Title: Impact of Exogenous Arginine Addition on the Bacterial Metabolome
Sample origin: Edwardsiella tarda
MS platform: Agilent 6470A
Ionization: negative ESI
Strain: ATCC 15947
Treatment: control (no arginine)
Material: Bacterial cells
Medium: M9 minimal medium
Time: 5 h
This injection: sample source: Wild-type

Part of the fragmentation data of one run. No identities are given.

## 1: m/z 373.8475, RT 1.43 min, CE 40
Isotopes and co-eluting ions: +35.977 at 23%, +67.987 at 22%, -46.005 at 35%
major (over 20%) | 218.5300
minor (up to 20%) | 58.0650, 64.1211, 70.4648, 99.9248, 127.6459, 199.8502, 219.6826, 303.4470

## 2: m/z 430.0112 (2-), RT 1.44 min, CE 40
major (over 20%) | 78.9578, 221.0097
minor (up to 20%) | 77.2804, 98.2156, 115.7275, 134.4322, 135.7171, 149.9879, 206.6381, 209.8331, 594.7903

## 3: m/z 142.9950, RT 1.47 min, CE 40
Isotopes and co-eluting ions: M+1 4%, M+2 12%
major (over 20%) | 75.0075
minor (up to 20%) | 113.9250, 114.9875

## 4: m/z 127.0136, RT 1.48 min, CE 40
major (over 20%) | 127.0135
minor (up to 20%) | 86.0234, 100.0394

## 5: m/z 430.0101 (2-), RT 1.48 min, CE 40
major (over 20%) | 78.9577, 218.7095
minor (up to 20%) | 72.4033, 78.6654, 81.7883, 110.5868, 218.7477, 224.8058, 320.5845, 373.6193, 553.4993

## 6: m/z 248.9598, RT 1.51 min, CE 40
major (over 20%) | 92.9185, 99.9246, 103.9192, 112.9843, 115.9195, 136.9084, 164.8350, 180.8979, 192.9288, 224.8077
minor (up to 20%) | 58.0767, 90.0298, 204.9303

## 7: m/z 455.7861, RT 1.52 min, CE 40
major (over 20%) | 75.2198, 107.7353, 214.3904, 220.7236, 342.8638

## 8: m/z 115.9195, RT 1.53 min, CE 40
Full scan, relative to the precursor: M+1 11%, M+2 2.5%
major (over 20%) | 99.9247, 115.9197

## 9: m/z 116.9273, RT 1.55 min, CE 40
major (over 20%) | 116.9276
minor (up to 20%) | 99.9245, 100.9248

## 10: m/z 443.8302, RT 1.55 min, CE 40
major (over 20%) | 220.2478, 307.8559
minor (up to 20%) | 195.7691, 207.8382, 400.4586, 424.7115

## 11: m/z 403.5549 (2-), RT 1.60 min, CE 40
major (over 20%) | 78.9576, 99.9249, 218.4390, 218.4643, 267.2329
minor (up to 20%) | 80.1297, 134.0456, 159.7439, 267.2021, 310.7125, 360.3381, 508.4579, 546.8587, 704.8117

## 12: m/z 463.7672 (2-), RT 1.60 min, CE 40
major (over 20%) | 267.2328
minor (up to 20%) | 78.9575, 85.6932, 99.4182, 220.2358, 220.2604, 283.8007, 477.8602, 701.1127, 732.2744, 839.1816

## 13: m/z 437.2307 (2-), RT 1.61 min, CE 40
major (over 20%) | 61.2979, 129.7295, 206.8237, 220.9307, 269.2134, 437.2333, 532.0281
minor (up to 20%) | 79.7423, 134.4491, 163.8267, 202.1068, 207.8626, 277.7232, 292.5000

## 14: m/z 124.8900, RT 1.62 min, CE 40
major (over 20%) | 97.0279, 124.8913
minor (up to 20%) | 55.0290, 114.0732, 122.8928

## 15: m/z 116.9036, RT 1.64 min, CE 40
major (over 20%) | 99.9246
minor (up to 20%) | 100.9248, 116.9037

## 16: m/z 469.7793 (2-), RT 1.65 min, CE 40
major (over 20%) | 77.3539, 116.0719, 154.2419, 218.3576, 218.4073, 218.4535, 224.8005, 283.8003, 373.3567, 702.1260, 779.9576, 831.0072

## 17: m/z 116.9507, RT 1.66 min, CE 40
major (over 20%) | 99.9246
minor (up to 20%) | 100.9248, 116.9513

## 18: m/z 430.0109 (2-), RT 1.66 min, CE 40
major (over 20%) | 78.9578
minor (up to 20%) | 89.5903, 192.7067, 201.1508, 218.7249, 224.7972, 224.8204, 242.9778, 255.4008, 257.3352, 272.8635, 354.9352, 449.4251, 474.3998

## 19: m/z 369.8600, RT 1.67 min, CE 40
major (over 20%) | 99.9247, 103.9192, 220.0286, 220.0543, 301.8060

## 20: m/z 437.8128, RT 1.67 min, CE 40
major (over 20%) | 221.2146, 269.2115, 381.8930
minor (up to 20%) | 53.9964

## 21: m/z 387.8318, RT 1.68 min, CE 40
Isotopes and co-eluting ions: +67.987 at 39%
major (over 20%) | 99.9244, 218.3111, 218.3379
minor (up to 20%) | 51.0536, 67.4425, 69.1393, 81.3889, 99.7320, 104.7223, 207.8310

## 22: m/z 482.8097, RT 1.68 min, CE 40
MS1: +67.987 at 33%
major (over 20%) | 174.9555, 219.1805, 219.2066
minor (up to 20%) | 159.9894, 244.1727, 294.7519, 332.0263, 335.6978, 347.3866

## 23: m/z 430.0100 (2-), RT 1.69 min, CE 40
major (over 20%) | 78.9577, 221.5381
minor (up to 20%) | 78.4808, 135.8924, 179.3342, 506.7146, 783.7053

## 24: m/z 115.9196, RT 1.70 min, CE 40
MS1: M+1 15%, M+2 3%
major (over 20%) | 99.9247, 115.9197

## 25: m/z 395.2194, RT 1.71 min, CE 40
major (over 20%) | 218.2791, 227.2024
minor (up to 20%) | 56.8957, 92.0632, 99.9248, 102.9473, 103.9189, 140.9189, 146.9373, 190.9277, 221.9463, 297.1293, 338.1000, 395.2203

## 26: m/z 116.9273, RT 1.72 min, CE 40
major (over 20%) | 116.9276
minor (up to 20%) | 99.9245, 100.9247

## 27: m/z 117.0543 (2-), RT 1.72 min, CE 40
major (over 20%) | 99.9245
minor (up to 20%) | 100.9247, 219.9551

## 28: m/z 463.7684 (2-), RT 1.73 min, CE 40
major (over 20%) | 221.5860, 267.2329
minor (up to 20%) | 71.3702, 74.1978, 78.9577, 94.8316, 100.3649, 131.8587, 132.8952, 149.2112, 283.8008, 334.7742, 351.7911

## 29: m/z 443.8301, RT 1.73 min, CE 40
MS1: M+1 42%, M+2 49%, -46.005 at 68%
major (over 20%) | 86.4742, 100.4367, 167.7943, 221.2965, 307.8572

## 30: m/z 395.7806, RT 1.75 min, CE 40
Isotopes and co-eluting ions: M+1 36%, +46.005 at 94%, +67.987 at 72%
major (over 20%) | 220.8172, 227.2007, 283.8007, 322.3452
minor (up to 20%) | 99.9249, 115.9558, 193.0739

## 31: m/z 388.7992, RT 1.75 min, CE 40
major (over 20%) | 99.9250, 174.9543, 221.6420, 329.5457
minor (up to 20%) | 67.1166, 345.6136

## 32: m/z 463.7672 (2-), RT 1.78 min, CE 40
major (over 20%) | 219.9735, 267.2320, 283.8023
minor (up to 20%) | 395.7757, 539.4220, 558.8624, 676.1495, 791.6710

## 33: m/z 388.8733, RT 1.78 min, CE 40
major (over 20%) | 174.9552, 199.8506, 219.0717, 219.1121, 224.8016, 224.8224, 239.0208, 250.9385

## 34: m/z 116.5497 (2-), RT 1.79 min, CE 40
major (over 20%) | 99.9245
minor (up to 20%) | 219.2518

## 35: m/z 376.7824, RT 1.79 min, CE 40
major (over 20%) | 99.9243, 219.2327, 219.2730, 224.8081

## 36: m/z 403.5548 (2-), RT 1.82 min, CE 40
major (over 20%) | 78.9579, 218.2092, 267.2329
minor (up to 20%) | 68.0991, 99.9240, 134.0462, 303.4359, 342.5648

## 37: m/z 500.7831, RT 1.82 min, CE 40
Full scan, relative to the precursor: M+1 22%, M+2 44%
major (over 20%) | 102.9472, 146.9369, 220.0182, 352.8522
minor (up to 20%) | 245.9455, 408.4389

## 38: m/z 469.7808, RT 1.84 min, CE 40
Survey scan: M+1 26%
major (over 20%) | 85.9357, 103.9188, 191.1259, 199.0674, 221.0283, 283.8014

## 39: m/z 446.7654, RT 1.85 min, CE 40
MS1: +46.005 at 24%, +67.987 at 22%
major (over 20%) | 74.4848, 93.4181, 99.9249, 172.8625, 219.5075, 219.5342

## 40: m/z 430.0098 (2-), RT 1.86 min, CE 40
major (over 20%) | 78.9578, 221.9292
minor (up to 20%) | 63.0050, 66.5206, 82.6938, 93.3882, 790.0334, 798.8934

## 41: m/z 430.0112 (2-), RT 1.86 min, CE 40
major (over 20%) | 78.9578, 220.9143
minor (up to 20%) | 86.8135, 128.3923, 137.6719, 145.2457, 179.2665, 223.2551, 312.8894

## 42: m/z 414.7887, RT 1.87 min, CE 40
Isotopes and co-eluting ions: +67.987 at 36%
major (over 20%) | 218.2430, 218.2693, 258.8204
minor (up to 20%) | 79.0744, 87.9242, 167.9156, 200.9984, 346.8049

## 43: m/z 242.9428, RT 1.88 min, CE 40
major (over 20%) | 112.9841, 118.9646, 146.9601, 174.9552
minor (up to 20%) | 68.9945, 71.9476, 116.9272, 122.8930, 189.0658, 204.0832, 206.8249, 223.7735

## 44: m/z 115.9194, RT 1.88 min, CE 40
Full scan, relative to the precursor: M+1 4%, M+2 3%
major (over 20%) | 99.9247, 115.9196

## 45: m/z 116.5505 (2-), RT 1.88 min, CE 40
major (over 20%) | 99.9245

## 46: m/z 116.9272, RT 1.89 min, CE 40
major (over 20%) | 116.9276
minor (up to 20%) | 99.9245, 100.9247

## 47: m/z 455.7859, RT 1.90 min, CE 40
major (over 20%) | 218.5362
minor (up to 20%) | 57.6858, 63.5154, 64.1328, 149.1694, 275.1139, 434.8820

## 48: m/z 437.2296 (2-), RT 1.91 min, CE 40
major (over 20%) | 85.8476, 95.6239, 202.0921, 218.6408, 218.6838, 219.0709, 224.8102, 269.2114, 437.2288

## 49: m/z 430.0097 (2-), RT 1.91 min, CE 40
major (over 20%) | 78.9577
minor (up to 20%) | 61.9409, 125.7902, 204.6724, 224.0446, 235.5169, 251.5162, 275.0935, 328.5969

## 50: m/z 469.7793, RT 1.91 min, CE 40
major (over 20%) | 56.6306, 221.1072, 238.6690
minor (up to 20%) | 90.7282, 106.9950, 269.6378, 314.5242

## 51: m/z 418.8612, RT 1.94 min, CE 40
major (over 20%) | 83.8988, 126.1532, 174.8771, 221.2039, 221.2302, 265.8459

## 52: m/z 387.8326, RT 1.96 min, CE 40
major (over 20%) | 99.9246, 220.2239, 220.2498, 321.0161

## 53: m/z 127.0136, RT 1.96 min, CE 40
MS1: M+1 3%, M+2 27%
major (over 20%) | 127.0135
minor (up to 20%) | 63.0699, 86.0235, 89.9455, 99.0073, 100.0391

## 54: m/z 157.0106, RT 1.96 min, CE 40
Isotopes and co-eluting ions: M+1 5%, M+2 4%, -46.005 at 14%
major (over 20%) | 89.0232
minor (up to 20%) | 125.8719

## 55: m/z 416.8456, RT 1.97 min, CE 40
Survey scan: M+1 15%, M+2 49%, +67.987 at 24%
major (over 20%) | 99.9247, 219.1966
minor (up to 20%) | 57.9420, 110.0879, 290.8540

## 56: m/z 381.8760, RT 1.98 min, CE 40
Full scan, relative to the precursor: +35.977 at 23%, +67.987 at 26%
major (over 20%) | 99.9246, 103.9184, 220.4434
minor (up to 20%) | 56.2633, 56.6927, 62.2877, 70.6423, 76.7267, 86.4783, 178.8524, 230.4589

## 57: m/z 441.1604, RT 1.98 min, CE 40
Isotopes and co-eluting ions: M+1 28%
major (over 20%) | 84.0697, 224.7911, 224.8130, 386.7830

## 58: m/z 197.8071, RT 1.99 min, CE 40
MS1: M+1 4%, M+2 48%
major (over 20%) | 103.9189, 160.8411, 162.8381, 197.8072
minor (up to 20%) | 61.9870, 112.9842, 122.8929, 123.9009, 141.9115, 142.9453, 169.9065

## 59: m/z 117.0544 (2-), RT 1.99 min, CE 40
major (over 20%) | 99.9246
minor (up to 20%) | 100.9247

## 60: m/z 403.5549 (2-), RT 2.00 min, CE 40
major (over 20%) | 78.9578, 218.2132, 218.2402, 267.2317
minor (up to 20%) | 60.2729, 61.6162, 99.9247, 103.7711, 134.0456, 152.9931, 217.7976, 222.0622, 403.5532, 499.9368

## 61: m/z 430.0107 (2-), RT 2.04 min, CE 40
major (over 20%) | 78.9577, 221.1609
minor (up to 20%) | 69.0365, 88.4180, 183.5705, 196.7466, 198.4550, 244.8637, 350.7721, 406.8689, 621.7409

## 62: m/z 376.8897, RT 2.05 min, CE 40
major (over 20%) | 51.9454, 99.9245, 189.0305, 219.2431, 224.8046, 291.2070

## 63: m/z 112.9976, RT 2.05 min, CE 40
major (over 20%) | 68.9947

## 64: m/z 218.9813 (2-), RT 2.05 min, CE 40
major (over 20%) | 89.0229, 99.9246, 103.9191, 116.9275, 127.8686, 129.8661, 130.8871, 161.8563, 170.9603, 172.9757, 174.8625, 189.8498, 190.9867, 218.9816

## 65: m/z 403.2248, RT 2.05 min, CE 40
major (over 20%) | 78.9578, 134.0469, 267.2337
minor (up to 20%) | 55.9741

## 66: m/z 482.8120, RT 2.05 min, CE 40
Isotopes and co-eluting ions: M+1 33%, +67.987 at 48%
major (over 20%) | 59.9467, 115.9194, 146.9587, 163.1756, 168.0609, 465.4338

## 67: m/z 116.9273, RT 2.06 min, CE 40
major (over 20%) | 116.9276
minor (up to 20%) | 99.9245, 100.9248

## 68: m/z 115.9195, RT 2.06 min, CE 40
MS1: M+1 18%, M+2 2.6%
major (over 20%) | 99.9247, 115.9196

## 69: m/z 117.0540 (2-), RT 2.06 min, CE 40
major (over 20%) | 99.9245
minor (up to 20%) | 100.9246

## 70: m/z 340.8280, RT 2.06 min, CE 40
major (over 20%) | 95.0104, 152.9659, 224.8163, 287.1164

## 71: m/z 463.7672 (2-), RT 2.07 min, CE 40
major (over 20%) | 219.4868, 267.2328
minor (up to 20%) | 75.0720, 78.9578, 89.2013, 158.3898, 179.6582, 184.1999, 219.5133, 283.8011, 303.9983, 776.9562, 837.4723

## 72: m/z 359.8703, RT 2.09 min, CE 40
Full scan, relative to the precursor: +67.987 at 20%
major (over 20%) | 51.0174, 58.9976, 87.1020, 174.0615, 221.8405, 221.8657, 275.8547, 335.0018

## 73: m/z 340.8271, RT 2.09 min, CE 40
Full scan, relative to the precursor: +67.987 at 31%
major (over 20%) | 146.9379, 219.0131, 219.0387
minor (up to 20%) | 54.0130, 99.9246, 102.9472, 124.9916, 129.9016, 232.7408, 243.0635, 328.2018

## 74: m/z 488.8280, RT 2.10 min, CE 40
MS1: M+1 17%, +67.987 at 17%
major (over 20%) | 218.6858, 352.8530
minor (up to 20%) | 53.3225, 61.4897, 69.9562, 101.3343, 146.9371, 156.6282

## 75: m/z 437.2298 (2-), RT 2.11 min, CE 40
major (over 20%) | 78.9580, 183.8869, 219.5078, 219.5346, 269.2106, 339.6618, 368.7472
minor (up to 20%) | 69.5175, 136.0106, 166.5494

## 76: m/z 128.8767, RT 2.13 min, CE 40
major (over 20%) | 61.9870, 68.9969, 85.0283, 99.9245, 101.0229, 113.9244, 113.9941, 115.9197, 128.8768
minor (up to 20%) | 51.9095, 103.0143

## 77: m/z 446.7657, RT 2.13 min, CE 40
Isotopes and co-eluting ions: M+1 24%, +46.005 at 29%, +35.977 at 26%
major (over 20%) | 99.9245, 208.2340, 378.7819, 403.1429

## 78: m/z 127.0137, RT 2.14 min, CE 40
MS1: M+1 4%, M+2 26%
major (over 20%) | 127.0135
minor (up to 20%) | 52.9995, 67.9344, 82.9879, 83.0489, 85.0282, 86.0236, 99.0071, 100.0389

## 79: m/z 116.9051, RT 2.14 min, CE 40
major (over 20%) | 99.9245
minor (up to 20%) | 100.9246

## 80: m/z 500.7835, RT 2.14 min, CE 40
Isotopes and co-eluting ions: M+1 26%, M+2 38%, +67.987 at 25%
major (over 20%) | 102.0369, 110.0251, 149.9983, 197.2050, 221.8089, 221.8356

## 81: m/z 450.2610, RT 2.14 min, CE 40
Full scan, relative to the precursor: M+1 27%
major (over 20%) | 162.0181, 202.2524, 234.9474, 253.2171, 290.2496, 450.2652

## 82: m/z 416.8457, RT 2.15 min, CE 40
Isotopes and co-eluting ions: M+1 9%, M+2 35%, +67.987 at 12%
major (over 20%) | 99.9248, 220.1067
minor (up to 20%) | 55.0123, 102.9479, 103.8736, 116.9277, 195.1537, 281.2134, 304.8081, 352.8712, 386.2516

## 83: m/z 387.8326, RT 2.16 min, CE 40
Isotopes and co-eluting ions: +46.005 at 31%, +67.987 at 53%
major (over 20%) | 99.9247, 119.1014, 219.1375, 224.8123

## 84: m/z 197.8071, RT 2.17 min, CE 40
major (over 20%) | 103.9189, 122.8929, 160.8409, 162.8379, 197.8071
minor (up to 20%) | 87.9240, 103.9751, 108.9134, 108.9341, 112.9842, 123.9007, 141.9112, 142.9452, 169.9062

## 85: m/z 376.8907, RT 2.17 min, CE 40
major (over 20%) | 99.9248, 219.1539
minor (up to 20%) | 97.9128, 98.8745, 209.9602, 245.0395

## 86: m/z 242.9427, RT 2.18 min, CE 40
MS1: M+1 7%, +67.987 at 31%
major (over 20%) | 146.9599, 174.9550
minor (up to 20%) | 68.9946, 73.8900, 78.9433, 118.9652, 122.8932

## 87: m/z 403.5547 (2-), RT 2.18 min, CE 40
major (over 20%) | 78.9577, 219.2072, 219.2342, 243.8809, 267.2325
minor (up to 20%) | 68.6694, 96.2248, 195.6783, 231.9385, 773.7313

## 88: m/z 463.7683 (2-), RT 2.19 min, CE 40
major (over 20%) | 267.2326
minor (up to 20%) | 80.8898, 109.3231, 129.2218, 218.4135, 218.4548, 218.5093, 224.8174, 273.3157, 283.8014, 365.5580, 406.2534

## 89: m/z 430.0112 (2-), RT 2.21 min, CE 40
major (over 20%) | 78.9578, 220.4867
minor (up to 20%) | 81.7930, 123.6153, 220.5128, 326.3450, 591.0394

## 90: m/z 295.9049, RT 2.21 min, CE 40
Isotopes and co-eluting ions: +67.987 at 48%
major (over 20%) | 103.9188, 120.9067, 134.8942, 183.9249

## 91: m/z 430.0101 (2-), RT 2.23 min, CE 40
major (over 20%) | 78.9578, 219.2517, 219.2791
minor (up to 20%) | 65.9543, 69.0278, 77.8297, 103.6061, 142.6273, 259.6290, 269.0444, 376.7181, 443.9713
